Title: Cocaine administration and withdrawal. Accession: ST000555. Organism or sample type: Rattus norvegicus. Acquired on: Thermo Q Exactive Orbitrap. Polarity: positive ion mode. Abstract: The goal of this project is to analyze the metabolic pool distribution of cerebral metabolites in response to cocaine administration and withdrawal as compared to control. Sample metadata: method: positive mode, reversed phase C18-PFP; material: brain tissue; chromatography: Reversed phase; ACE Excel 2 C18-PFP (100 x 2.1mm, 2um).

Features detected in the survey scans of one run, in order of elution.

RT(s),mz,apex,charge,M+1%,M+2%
247,800.4,3.6e4,-,-,-
247,931.6,3.3e4,-,-,-
247,295.2,3.3e4,-,-,-
247,839.2,3.3e4,-,-,-
248,981.2,1.3e5,1,97,-
248,745.5,1.2e5,1,27,-
248,921.8,9.3e4,-,-,-
248,818.2,9.1e4,-,-,-
248,853.2,6.1e4,-,-,-
248,855.4,5.9e4,1,53,-
248,887.9,5.3e4,-,-,-
248,826.2,5.1e4,-,-,-
248,885.5,3.9e4,-,-,-
248,821.4,3.8e4,-,-,-
248,820.4,3.7e4,-,-,-
248,912.5,3.6e4,-,-,-
248,634.6,3.6e4,-,-,-
248,954.4,3.2e4,-,-,-
248,913.9,1.4e5,1,52,-
248,915.8,1.3e5,-,-,-
248,848.6,9.0e4,-,-,-
248,921.1,8.9e4,1,37,-
248,927.6,6.5e4,-,-,-
248,988.7,5.2e4,-,-,-
248,912.8,5.2e4,-,-,-
248,835.1,4.9e4,-,-,-
248,794.3,4.3e4,-,-,-
248,961.7,4.1e4,-,-,-
248,833.9,3.9e4,-,-,-
248,918.5,3.5e4,-,-,-
248,924.9,3.4e4,-,-,-
248,993.5,3.4e4,-,-,-
248,944.4,3.2e4,-,-,-
249,812.9,1.3e5,1,47,-
249,989.5,1.0e5,1,53,-
249,895.0,7.7e4,1,45,-
249,902.5,5.4e4,1,59,-
249,930.2,5.1e4,-,-,-
249,931.2,4.9e4,-,-,-
249,937.8,4.9e4,-,-,-
249,996.4,4.7e4,1,98,-
249,881.0,4.7e4,-,-,-
249,445.3,4.6e4,-,-,-
249,994.6,4.6e4,-,-,-
249,983.8,4.5e4,-,-,-
249,832.3,4.3e4,-,-,-
249,987.7,3.3e4,-,-,-
249,891.8,3.2e4,1,71,-
249,665.5,1.4e5,-,-,-
249,976.2,1.4e5,-,-,-
249,879.3,1.3e5,1,40,-
249,851.4,5.1e4,-,-,-
249,842.6,4.7e4,1,71,-
249,745.1,4.1e4,-,-,-
249,829.4,3.9e4,1,65,-
249,432.7,3.8e4,-,-,-
249,901.3,3.5e4,-,-,-
249,874.6,3.3e4,-,-,-
249,898.8,3.2e4,-,-,-
249,450.2,1.3e5,1,40,19
249,449.5,7.5e4,-,-,-
249,346.2,6.6e4,-,-,-
249,975.4,6.2e4,-,-,-
249,426.4,5.7e4,1,31,-
249,444.2,3.6e4,-,-,-
249,899.9,3.5e4,-,-,-
249,347.3,3.5e4,-,-,-
250,736.0,5.0e4,-,-,-
250,316.2,4.4e4,-,-,-
250,214.1,4.0e4,-,-,-
250,298.2,3.6e4,-,-,-
250,963.9,3.5e4,-,-,-
250,455.3,3.4e4,1,41,-
250,810.8,1.1e5,-,-,-
250,729.8,4.4e4,-,-,-
250,963.4,4.0e4,-,-,-
251,687.5,1.2e5,1,19,-
251,453.0,4.5e4,-,-,-
251,447.4,4.0e4,-,-,-
251,816.8,3.6e4,-,-,-
251,875.5,3.6e4,-,-,-
251,785.6,3.5e4,-,-,-
251,995.8,7.2e4,-,-,-
251,688.0,5.6e4,-,-,-
251,224.2,4.9e4,-,-,-
251,943.2,4.4e4,-,-,-
251,859.7,3.6e4,-,-,-
251,694.4,3.6e4,1,54,-
251,795.4,3.2e4,-,-,-
251,827.4,9.8e4,-,-,-
251,942.7,9.0e4,-,-,-
251,823.5,4.9e4,-,-,-
251,888.7,3.7e4,-,-,-
251,820.6,3.6e4,-,-,-
252,814.2,1.0e5,-,-,-
252,828.0,8.7e4,-,-,-
252,928.4,5.4e4,-,-,-
252,835.2,5.3e4,-,-,-
252,821.2,5.3e4,1,47,-
252,946.2,3.8e4,-,-,-
252,847.3,3.7e4,-,-,-
252,818.9,3.5e4,1,71,-
252,837.4,3.5e4,1,46,-
252,709.7,9.1e4,1,25,-
252,473.5,5.8e4,-,-,-
252,467.8,4.9e4,-,-,-
252,462.0,4.4e4,-,-,-
252,825.3,4.0e4,-,-,-
252,913.2,4.0e4,-,-,-
252,789.9,3.9e4,-,-,-
252,784.3,3.7e4,1,61,-
252,474.4,3.7e4,-,-,-
252,852.7,3.4e4,-,-,-
252,856.6,3.2e4,1,84,-
253,871.9,1.2e5,-,-,-
253,882.5,9.8e4,-,-,-
253,886.1,9.0e4,1,55,-
253,286.3,8.8e4,-,-,-
253,879.7,7.4e4,-,-,-
253,885.1,5.7e4,-,-,-
253,287.2,4.1e4,-,-,-
253,961.2,4.1e4,-,-,-
253,954.3,6.8e4,-,-,-
253,294.3,4.9e4,-,-,-
253,962.3,4.9e4,-,-,-
253,978.2,4.9e4,-,-,-
253,869.2,4.6e4,-,-,-
253,877.4,4.0e4,-,-,-
254,883.0,8.7e4,1,36,-
254,953.4,8.2e4,1,83,-
254,950.5,7.9e4,1,64,-
254,488.1,7.1e4,1,39,-
254,947.1,7.1e4,-,-,-
254,731.6,5.8e4,-,-,-
254,945.0,5.5e4,-,-,-
254,482.3,4.2e4,-,-,-
254,964.5,3.3e4,-,-,-
254,934.1,1.1e5,1,59,-
254,950.0,7.8e4,1,95,-
254,495.4,3.8e4,-,-,-
254,915.3,3.4e4,-,-,-
255,95.9,1.2e5,-,-,-
255,491.6,4.4e4,-,-,-
255,510.1,8.5e4,-,-,-
255,503.6,7.1e4,-,-,-
255,753.5,5.6e4,1,28,-
255,502.7,5.6e4,-,-,-
255,914.1,4.9e4,-,-,-
256,982.5,5.5e4,-,-,-
256,891.3,4.1e4,-,-,-
256,518.3,3.4e4,-,-,-
256,764.3,3.3e4,-,-,-
257,917.1,1.3e5,-,-,-
257,517.4,5.8e4,-,-,-
257,506.0,4.8e4,-,-,-
257,524.8,4.3e4,-,-,-
257,775.5,4.0e4,-,-,-
257,987.2,1.3e5,-,-,-
257,993.0,5.8e4,1,92,-
257,991.9,5.1e4,-,-,-
257,989.4,4.8e4,-,-,-
257,994.4,4.7e4,1,61,-
257,971.2,4.6e4,-,-,-
257,986.3,4.4e4,-,-,-
257,976.3,4.2e4,-,-,-
258,979.7,1.3e5,-,-,-
258,307.1,1.0e5,1,33,-
258,916.8,1.0e5,-,-,-
258,178.0,8.9e4,-,-,-
258,976.9,8.3e4,-,-,-
258,987.9,7.8e4,-,-,-
258,986.9,6.4e4,-,-,-
258,532.1,6.2e4,-,-,-
258,983.9,6.1e4,1,88,-
258,992.3,5.2e4,-,-,-
258,981.5,5.2e4,-,-,-
258,989.9,3.7e4,-,-,-
258,539.6,6.8e4,-,-,-
258,520.7,6.5e4,-,-,-
258,526.3,4.8e4,-,-,-
258,160.3,4.4e4,-,-,-
258,533.1,4.2e4,-,-,-
259,547.5,4.9e4,-,-,-
259,554.1,6.5e4,-,-,-
259,535.5,5.6e4,1,52,-
259,819.5,3.4e4,-,-,-
260,567.9,4.0e4,-,-,-
260,555.9,6.9e4,-,-,-
260,568.9,5.9e4,1,34,-
260,561.5,5.3e4,-,-,-
260,380.4,4.2e4,1,38,-
260,841.6,4.1e4,-,-,-
261,954.6,6.8e4,-,-,-
261,562.5,4.7e4,1,19,-
261,944.0,6.0e4,1,42,-
261,953.6,4.0e4,-,-,-
261,117.2,4.0e4,-,-,-
261,550.3,3.8e4,-,-,-
261,865.6,8.6e4,-,-,-
261,95.5,7.4e4,-,-,-
261,576.2,5.2e4,-,-,-
261,441.1,3.8e4,-,-,-
261,577.2,3.7e4,-,-,-
262,570.4,4.7e4,-,-,-
262,222.2,4.6e4,-,-,-
262,242.0,1.3e5,-,-,-
262,231.1,5.3e4,-,-,-
262,214.1,3.9e4,-,-,-
262,579.3,3.3e4,-,-,-
263,591.5,6.8e4,-,-,-
263,590.7,5.2e4,-,-,-
263,585.1,5.1e4,1,29,-
263,453.3,4.2e4,-,-,-
263,478.1,3.6e4,-,-,-
263,982.3,1.5e5,-,-,-
263,976.8,1.3e5,1,37,-
263,452.3,6.3e4,-,-,-
263,330.0,5.5e4,-,-,-
263,984.6,4.9e4,-,-,-
263,454.4,4.9e4,-,-,-
263,935.6,4.3e4,-,-,-
263,933.6,4.2e4,-,-,-
263,996.6,3.3e4,-,-,-
263,347.2,3.3e4,-,-,-
263,982.9,1.4e5,-,-,-
263,987.5,1.2e5,1,62,-
263,929.2,7.8e4,1,87,-
263,93.1,7.5e4,-,-,-
263,916.4,7.0e4,1,61,-
263,463.0,6.7e4,-,-,-
263,914.2,6.6e4,-,-,-
263,464.2,4.8e4,-,-,-
263,866.8,4.8e4,-,-,-
263,985.3,4.4e4,-,-,-
263,854.6,4.4e4,-,-,-
263,938.2,4.4e4,-,-,-
263,316.2,4.3e4,-,-,-
263,936.1,4.0e4,-,-,-
263,934.0,3.8e4,1,68,-
263,606.3,3.8e4,-,-,-
264,929.8,7.5e4,-,-,-
264,919.5,6.9e4,-,-,-
264,605.5,5.4e4,-,-,-
264,606.8,4.6e4,-,-,-
264,599.8,4.5e4,-,-,-
264,998.2,4.2e4,-,-,-
264,980.2,4.0e4,-,-,-
264,994.5,4.0e4,-,-,-
264,947.5,3.5e4,1,48,-
264,833.2,3.3e4,-,-,-
264,951.3,3.2e4,1,64,-
264,473.9,1.0e5,1,27,-
264,991.7,6.0e4,1,71,-
264,614.5,4.4e4,-,-,-
264,608.8,3.5e4,-,-,-
265,481.5,3.8e4,-,-,-
265,230.2,3.3e4,-,-,-
266,640.6,1.3e5,1,36,-
266,485.0,9.5e4,-,-,-
266,486.3,6.0e4,-,-,-
266,629.2,4.4e4,-,-,-
266,976.1,4.2e4,-,-,-
266,986.3,3.5e4,-,-,-
266,984.0,8.8e4,-,-,-
266,989.1,6.7e4,-,-,-
266,476.5,4.3e4,-,-,-
267,496.1,1.2e5,-,-,-
267,970.8,6.5e4,1,88,-
267,978.2,4.8e4,-,-,-
267,487.3,4.6e4,1,47,-
267,649.5,4.0e4,1,63,-
267,491.7,5.0e4,1,35,-
267,669.8,4.6e4,-,-,-
267,478.8,3.5e4,-,-,-
267,291.2,3.3e4,-,-,-
267,507.0,1.3e5,1,39,23
267,290.2,4.3e4,-,-,-
267,664.3,4.0e4,1,64,-
267,837.9,3.5e4,-,-,-
268,946.5,7.0e4,-,-,-
268,884.2,5.8e4,-,-,-
268,996.1,5.2e4,-,-,-
268,995.0,4.8e4,-,-,-
268,489.8,4.7e4,-,-,-
268,973.0,4.5e4,-,-,-
268,938.4,4.0e4,-,-,-
268,957.3,3.8e4,1,51,-
268,658.6,3.8e4,-,-,-
268,953.9,3.6e4,1,74,-
268,871.8,8.4e4,-,-,-
268,933.2,7.6e4,-,-,-
268,951.9,7.5e4,1,44,-
268,885.0,5.4e4,-,-,-
268,885.9,5.3e4,-,-,-
268,513.7,4.7e4,-,-,-
268,500.8,4.4e4,-,-,-
268,821.2,3.6e4,-,-,-
269,465.5,1.4e5,-,-,-
269,684.6,8.6e4,-,-,-
269,811.3,8.1e4,1,59,-
269,944.4,7.0e4,1,59,-
269,887.0,6.3e4,1,52,-
269,775.8,5.5e4,1,43,-
269,995.5,4.8e4,-,-,-
269,771.2,4.6e4,-,-,-
269,514.5,4.4e4,-,-,-
269,889.6,4.3e4,-,-,-
269,467.0,4.2e4,-,-,-
269,876.4,3.9e4,-,-,-
269,942.1,3.7e4,1,81,-
269,900.0,3.7e4,1,44,-
269,894.8,3.6e4,-,-,-
269,284.0,3.5e4,-,-,-
269,823.9,3.4e4,-,-,-
269,880.2,3.3e4,-,-,-
269,809.1,1.5e5,-,-,-
269,529.0,1.2e5,1,32,-
269,873.1,1.0e5,-,-,-
269,809.7,9.9e4,-,-,-
269,247.2,9.4e4,-,-,-
269,877.0,8.2e4,1,79,-
269,873.7,7.4e4,1,42,-
269,258.0,6.2e4,-,-,-
269,815.5,6.1e4,-,-,-
269,867.1,5.2e4,-,-,-
269,818.1,5.2e4,-,-,-
269,770.3,4.9e4,-,-,-
269,520.5,4.9e4,1,35,-
269,255.2,4.8e4,-,-,-
269,933.7,4.3e4,-,-,-
269,856.6,4.2e4,1,66,-
269,939.3,4.0e4,1,81,-
269,853.1,3.7e4,1,32,-
269,783.6,3.6e4,1,46,-
269,505.2,3.5e4,-,-,-
269,898.9,3.3e4,-,-,-
269,384.2,3.2e4,-,-,-
269,803.4,1.3e5,-,-,-
269,798.3,1.3e5,-,-,-
269,449.4,9.9e4,1,32,-
269,699.3,8.9e4,1,28,-
269,805.6,7.4e4,1,47,-
269,816.3,6.3e4,1,64,-
269,818.6,6.3e4,1,69,-
269,535.8,6.1e4,-,-,-
269,524.9,5.9e4,-,-,-
269,530.3,5.9e4,1,53,-
269,797.6,5.8e4,-,-,-
269,841.0,4.8e4,-,-,-
269,448.4,4.1e4,-,-,-
269,887.7,4.0e4,1,83,-
269,861.4,3.7e4,1,37,-
269,701.1,3.3e4,-,-,-
269,826.5,3.2e4,-,-,-
270,210.2,1.4e5,-,-,-
270,714.0,7.7e4,-,-,-
270,231.2,6.0e4,-,-,-
270,830.7,5.2e4,-,-,-
270,435.2,4.2e4,-,-,-
270,952.3,4.1e4,-,-,-
270,527.0,3.8e4,-,-,-
270,535.4,3.6e4,-,-,-
270,134.2,3.3e4,-,-,-
270,702.6,3.6e4,-,-,-
271,728.9,6.7e4,1,29,-
271,533.7,4.6e4,-,-,-
271,490.1,4.4e4,1,41,-
271,522.6,3.4e4,1,44,-
271,389.3,3.3e4,-,-,-
271,322.1,3.2e4,-,-,-
271,542.5,5.8e4,1,47,-
271,728.4,5.1e4,-,-,-
271,538.2,5.0e4,-,-,-
271,546.8,4.4e4,-,-,-
271,545.2,4.1e4,-,-,-
271,547.6,3.5e4,-,-,-
271,557.8,8.1e4,1,35,22
271,549.1,6.5e4,-,-,-
271,553.4,6.2e4,1,31,-
271,550.5,5.3e4,-,-,-
271,743.2,4.5e4,1,61,-
271,444.4,3.2e4,1,46,-
272,544.8,4.2e4,-,-,-
272,315.3,3.8e4,-,-,-
272,248.2,3.5e4,-,-,-
272,346.3,3.3e4,-,-,-
272,331.0,1.0e5,-,-,-
272,314.2,7.3e4,-,-,-
272,560.3,5.7e4,-,-,-
272,332.0,5.4e4,-,-,-
272,555.7,4.0e4,-,-,-
272,568.8,3.7e4,-,-,-
272,444.9,3.3e4,-,-,-
273,575.5,7.1e4,1,44,-
273,239.2,5.8e4,-,-,-
273,261.1,5.3e4,-,-,-
273,569.6,4.6e4,-,-,-
273,192.2,1.3e5,-,-,-
273,579.7,5.5e4,-,-,-
273,203.1,4.6e4,-,-,-
